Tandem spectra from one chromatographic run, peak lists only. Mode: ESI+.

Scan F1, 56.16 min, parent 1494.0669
387.387 = 3, 390.402 = 4, 577.694 = 5, 732.726 = 9, 733.818 = 23, 734.702 = 98, 735.685 = 82, 748.084 = 3, 748.735 = 16, 749.720 = 13, 760.691 = 100, 761.682 = 100, 762.690 = 10, 763.736 = 6, 774.757 = 9, 775.756 = 14, 776.764 = 18, 777.725 = 12, 787.659 = 3, 788.769 = 5, 820.896 = 3, 885.781 = 3, 917.701 = 4, 918.744 = 5, 943.781 = 5, 944.819 = 8, 1436.153 = 12

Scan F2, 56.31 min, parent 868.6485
504.450 = 4, 669.727 = 3, 683.678 = 38, 685.584 = 8, 783.681 = 6, 808.563 = 10, 809.595 = 25, 810.694 = 100, 850.659 = 12

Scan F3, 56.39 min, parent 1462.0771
577.591 = 61, 578.288 = 3, 603.602 = 98, 718.560 = 46, 744.559 = 100

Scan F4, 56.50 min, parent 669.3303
277.231 = 11, 295.250 = 100, 339.996 = 38, 650.717 = 5, 651.752 = 17, 652.364 = 61

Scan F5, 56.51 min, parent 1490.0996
603.643 = 76, 604.687 = 100, 605.619 = 51, 606.525 = 4, 704.692 = 5, 730.629 = 8, 732.774 = 7, 744.632 = 65, 745.630 = 87, 746.767 = 41, 758.599 = 7, 760.709 = 8, 771.625 = 7, 772.733 = 3, 786.741 = 6

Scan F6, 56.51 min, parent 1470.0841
363.403 = 6, 364.299 = 8, 603.623 = 100, 708.626 = 4, 720.788 = 5, 726.629 = 53, 744.086 = 7, 744.710 = 66, 967.029 = 11

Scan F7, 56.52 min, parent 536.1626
147.065 = 21, 149.045 = 44, 167.055 = 4, 221.084 = 13, 223.064 = 10, 225.043 = 4, 281.051 = 100, 299.061 = 53, 326.965 = 19, 341.018 = 15, 344.976 = 17, 359.028 = 7, 415.036 = 32

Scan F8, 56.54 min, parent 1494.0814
359.209 = 6, 392.139 = 13, 603.587 = 80, 609.638 = 3, 627.548 = 5, 706.666 = 5, 707.855 = 4, 708.692 = 3, 726.684 = 6, 732.527 = 13, 733.762 = 24, 734.620 = 98, 735.329 = 3, 744.568 = 53, 748.681 = 22, 750.025 = 11, 750.631 = 64, 760.037 = 9, 760.667 = 100, 761.656 = 21, 762.674 = 7, 768.629 = 11, 774.710 = 13, 775.703 = 8, 776.761 = 4, 917.726 = 4, 943.779 = 6, 944.767 = 3, 994.966 = 6, 1434.934 = 7

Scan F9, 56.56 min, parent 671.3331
278.263 = 3, 295.282 = 70, 296.284 = 29, 297.282 = 35, 340.046 = 17, 340.981 = 10, 342.023 = 22, 651.201 = 5, 653.479 = 20, 654.309 = 100

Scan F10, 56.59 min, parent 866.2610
267.043 = 5, 281.056 = 9, 282.029 = 4, 283.043 = 4, 341.061 = 5, 343.169 = 3, 355.092 = 66, 356.099 = 33, 357.081 = 47, 371.093 = 12, 372.123 = 5, 373.131 = 10, 429.148 = 12, 430.144 = 8, 431.139 = 15, 445.176 = 13, 446.149 = 9, 447.151 = 13, 503.153 = 11, 504.202 = 10, 505.146 = 20, 519.133 = 4, 520.204 = 4, 521.256 = 6, 577.173 = 4, 578.297 = 7, 579.168 = 10, 595.351 = 3, 681.664 = 6, 783.708 = 3, 801.259 = 5, 815.688 = 10, 816.612 = 26, 817.270 = 100, 831.216 = 35

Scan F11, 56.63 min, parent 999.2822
223.196 = 4, 249.035 = 4, 266.987 = 7, 269.007 = 5, 281.092 = 17, 282.060 = 4, 282.983 = 5, 300.124 = 4, 341.089 = 12, 342.064 = 7, 343.032 = 4, 355.052 = 22, 356.101 = 9, 357.143 = 16, 371.224 = 18, 372.116 = 6, 373.049 = 7, 429.144 = 38, 430.199 = 21, 431.141 = 29, 445.252 = 9, 446.155 = 6, 447.135 = 6, 503.189 = 28, 504.156 = 25, 505.183 = 28, 726.707 = 6, 948.390 = 3, 962.797 = 6, 963.729 = 11, 965.142 = 100, 965.782 = 3

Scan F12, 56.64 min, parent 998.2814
221.077 = 3, 267.000 = 5, 281.010 = 36, 285.028 = 3, 299.085 = 4, 325.028 = 4, 340.953 = 19, 355.046 = 62, 359.049 = 4, 371.107 = 29, 429.147 = 100, 445.105 = 25, 503.108 = 81, 519.219 = 9, 593.242 = 3, 651.120 = 4, 725.161 = 6, 741.203 = 4, 947.065 = 8, 961.769 = 6, 962.589 = 27, 963.260 = 97

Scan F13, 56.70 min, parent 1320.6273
284.150 = 19, 411.256 = 31, 557.003 = 33, 593.585 = 11, 775.872 = 72, 791.802 = 34, 812.931 = 54, 955.949 = 44, 963.655 = 82, 1035.044 = 25, 1036.197 = 10, 1074.054 = 47, 1162.969 = 25, 1234.270 = 100, 1276.295 = 34, 1277.217 = 76, 1303.147 = 79

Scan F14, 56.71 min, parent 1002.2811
267.007 = 7, 268.091 = 9, 271.074 = 5, 281.140 = 19, 283.079 = 15, 325.283 = 5, 341.069 = 8, 343.137 = 8, 344.004 = 7, 355.104 = 21, 356.169 = 24, 357.178 = 8, 358.127 = 11, 371.012 = 6, 418.096 = 5, 429.202 = 22, 430.240 = 35, 431.209 = 19, 432.214 = 21, 433.354 = 18, 446.290 = 14, 447.193 = 11, 503.162 = 7, 504.179 = 26, 505.237 = 34, 506.214 = 23, 507.302 = 14, 521.280 = 7, 581.276 = 5, 729.095 = 12, 944.020 = 6, 950.391 = 6, 965.099 = 8, 966.076 = 29, 966.771 = 30, 967.447 = 100

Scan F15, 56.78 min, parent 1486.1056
341.304 = 3, 577.670 = 12, 627.677 = 28, 717.531 = 7, 718.617 = 41, 732.697 = 13, 768.603 = 100, 782.771 = 9, 901.819 = 5

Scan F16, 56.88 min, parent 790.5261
120.966 = 23, 164.008 = 44, 184.073 = 19, 185.077 = 4, 186.078 = 4, 341.305 = 12, 443.253 = 3, 463.222 = 6, 605.550 = 20, 627.534 = 25, 628.539 = 3, 649.516 = 100, 650.521 = 15, 667.527 = 4, 747.493 = 14

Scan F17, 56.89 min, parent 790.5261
184.026 = 7, 605.636 = 87, 649.599 = 100, 667.620 = 7, 731.607 = 4, 747.553 = 99

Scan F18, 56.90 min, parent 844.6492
184.051 = 5, 310.031 = 8, 361.315 = 3, 462.478 = 13, 484.488 = 3, 604.384 = 4, 633.776 = 3, 645.847 = 5, 658.941 = 6, 659.708 = 100, 703.736 = 16, 746.673 = 3, 784.864 = 6, 785.699 = 32, 786.721 = 37, 826.723 = 12, 827.740 = 4

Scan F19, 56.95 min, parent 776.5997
183.966 = 84, 184.970 = 19, 185.947 = 5, 387.286 = 31, 390.246 = 100, 416.318 = 4, 418.288 = 10, 591.602 = 5, 732.614 = 3, 758.530 = 13

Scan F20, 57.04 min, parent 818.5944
184.033 = 100, 550.401 = 16, 633.702 = 25, 676.643 = 11, 677.671 = 20, 758.656 = 10, 759.655 = 72, 774.629 = 14, 775.608 = 17

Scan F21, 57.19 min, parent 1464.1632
718.743 = 5, 719.885 = 11, 720.696 = 100, 734.700 = 11, 744.649 = 68, 745.652 = 9, 746.657 = 5, 758.657 = 13, 903.718 = 5, 927.694 = 9, 1405.106 = 6

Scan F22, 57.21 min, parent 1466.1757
720.614 = 85, 721.649 = 100, 722.631 = 52, 734.635 = 9, 735.646 = 12, 736.638 = 7, 744.611 = 38, 745.630 = 66, 746.613 = 61, 747.640 = 4, 758.659 = 6, 759.654 = 14, 760.642 = 12, 903.630 = 4, 904.684 = 5, 905.762 = 3, 927.610 = 4, 928.702 = 10, 929.751 = 9, 1407.193 = 9

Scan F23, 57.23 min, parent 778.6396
124.999 = 4, 146.981 = 5, 164.008 = 5, 184.073 = 100, 185.077 = 38, 186.077 = 44, 187.081 = 9, 462.335 = 5, 504.346 = 4, 637.513 = 8

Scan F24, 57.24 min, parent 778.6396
183.986 = 15, 185.010 = 7, 185.979 = 6, 387.341 = 6, 388.322 = 5, 389.359 = 5, 390.279 = 16, 391.318 = 14, 392.314 = 16, 393.321 = 10, 394.314 = 5, 462.387 = 3, 497.390 = 8, 504.432 = 3, 523.367 = 13, 593.670 = 9, 637.636 = 100, 643.444 = 3, 719.571 = 6, 735.540 = 5, 760.617 = 11

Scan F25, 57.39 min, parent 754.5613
266.291 = 3, 364.310 = 79, 365.320 = 100, 366.317 = 53, 389.368 = 27, 390.374 = 52, 391.360 = 42, 613.631 = 27, 631.571 = 3, 695.601 = 21, 711.603 = 51, 735.729 = 6, 736.659 = 42

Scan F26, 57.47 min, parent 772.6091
184.034 = 100, 185.009 = 19, 186.028 = 4, 504.450 = 4, 505.457 = 6, 506.465 = 4, 684.098 = 4, 711.689 = 4, 712.645 = 21, 713.647 = 6, 729.673 = 5

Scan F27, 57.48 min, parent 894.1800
771.108 = 35, 787.045 = 50, 787.716 = 4, 845.081 = 11, 859.140 = 7, 861.194 = 4, 875.871 = 7, 877.041 = 100, 878.129 = 3

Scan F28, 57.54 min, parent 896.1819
772.160 = 4, 773.106 = 26, 787.134 = 5, 788.091 = 8, 789.110 = 44, 836.470 = 13, 847.114 = 10, 861.183 = 4, 863.111 = 4, 877.676 = 9, 878.985 = 100, 879.890 = 4

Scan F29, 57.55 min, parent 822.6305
184.016 = 100, 184.994 = 9, 639.621 = 11, 763.584 = 51

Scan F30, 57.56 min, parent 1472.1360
544.664 = 14, 628.753 = 23, 629.636 = 71, 702.678 = 11, 710.852 = 7, 711.837 = 18, 721.770 = 33, 725.819 = 31, 746.785 = 44, 747.594 = 12, 748.857 = 33, 749.845 = 39, 768.599 = 15, 769.628 = 68, 770.740 = 100, 796.685 = 7, 800.572 = 11, 820.529 = 6, 863.651 = 11, 877.769 = 14, 894.818 = 10, 904.633 = 11, 905.645 = 5, 933.989 = 7, 943.088 = 12, 1146.875 = 7, 1187.797 = 11, 1188.805 = 16, 1201.972 = 15, 1203.706 = 12, 1331.092 = 14, 1393.879 = 6, 1407.008 = 27, 1410.973 = 23, 1454.390 = 18, 1455.191 = 5

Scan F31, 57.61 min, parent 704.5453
184.005 = 3, 339.305 = 18, 340.303 = 31, 341.291 = 17, 364.285 = 78, 365.273 = 100, 366.254 = 51, 390.315 = 6, 391.321 = 8, 392.316 = 6, 563.618 = 3, 685.628 = 13, 686.609 = 35

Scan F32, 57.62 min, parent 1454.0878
339.277 = 3, 364.267 = 28, 389.292 = 15, 561.548 = 6, 611.598 = 10, 702.581 = 30, 734.632 = 4, 752.579 = 100, 924.797 = 13, 974.941 = 12

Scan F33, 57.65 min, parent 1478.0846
364.279 = 10, 385.354 = 11, 392.286 = 24, 508.483 = 4, 561.649 = 3, 635.657 = 7, 702.657 = 13, 718.668 = 8, 732.689 = 50, 734.675 = 3, 744.744 = 4, 746.626 = 84, 747.553 = 4, 758.639 = 11, 760.698 = 19, 776.562 = 100, 915.650 = 4, 929.729 = 5, 952.888 = 11, 998.917 = 7, 1419.267 = 4

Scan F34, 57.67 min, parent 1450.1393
746.681 = 56, 747.696 = 100, 748.653 = 64

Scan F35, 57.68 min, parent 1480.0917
385.334 = 3, 392.389 = 11, 393.361 = 7, 703.714 = 4, 719.661 = 4, 720.776 = 37, 732.676 = 11, 733.723 = 19, 734.658 = 70, 746.680 = 100, 747.716 = 30, 748.799 = 26, 758.892 = 4, 760.723 = 45, 761.813 = 4, 762.739 = 6, 774.800 = 5, 775.892 = 3, 776.860 = 9, 777.764 = 16, 778.805 = 23, 917.834 = 8, 943.892 = 4, 1000.988 = 7, 1421.297 = 8, 1480.098 = 34

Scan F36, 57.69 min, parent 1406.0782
339.261 = 16, 340.296 = 11, 364.261 = 39, 365.269 = 23, 366.268 = 5, 561.594 = 10, 562.575 = 15, 563.595 = 8, 684.657 = 3, 685.610 = 5, 702.574 = 66, 703.616 = 100, 704.605 = 53, 924.889 = 9, 925.843 = 27, 926.819 = 31

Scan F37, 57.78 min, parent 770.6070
184.043 = 32, 629.608 = 100, 709.757 = 4, 710.620 = 35, 711.589 = 13

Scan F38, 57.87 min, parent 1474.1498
364.305 = 5, 629.709 = 37, 630.655 = 76, 631.695 = 18, 746.620 = 63, 748.789 = 5, 754.667 = 5, 770.573 = 25, 771.566 = 72, 772.655 = 100, 849.431 = 4, 879.513 = 4, 927.515 = 3, 993.778 = 10, 995.049 = 33, 1190.867 = 9, 1414.244 = 8, 1456.007 = 17

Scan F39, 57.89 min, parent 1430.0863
339.259 = 17, 364.219 = 17, 390.240 = 34, 462.315 = 3, 561.544 = 9, 587.549 = 12, 702.528 = 56, 710.572 = 3, 728.535 = 100, 950.753 = 43

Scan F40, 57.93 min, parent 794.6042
184.024 = 36, 526.439 = 4, 611.678 = 3, 653.657 = 87, 735.584 = 100

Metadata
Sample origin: Homo sapiens
Instrument: LTQ Orbitrap Velos
Treatment: MERS-CoV expressing RFP infection
Time: 0 hours
Material: Calu-3 2B4 cells
Method: lipidomics, positive mode
Project: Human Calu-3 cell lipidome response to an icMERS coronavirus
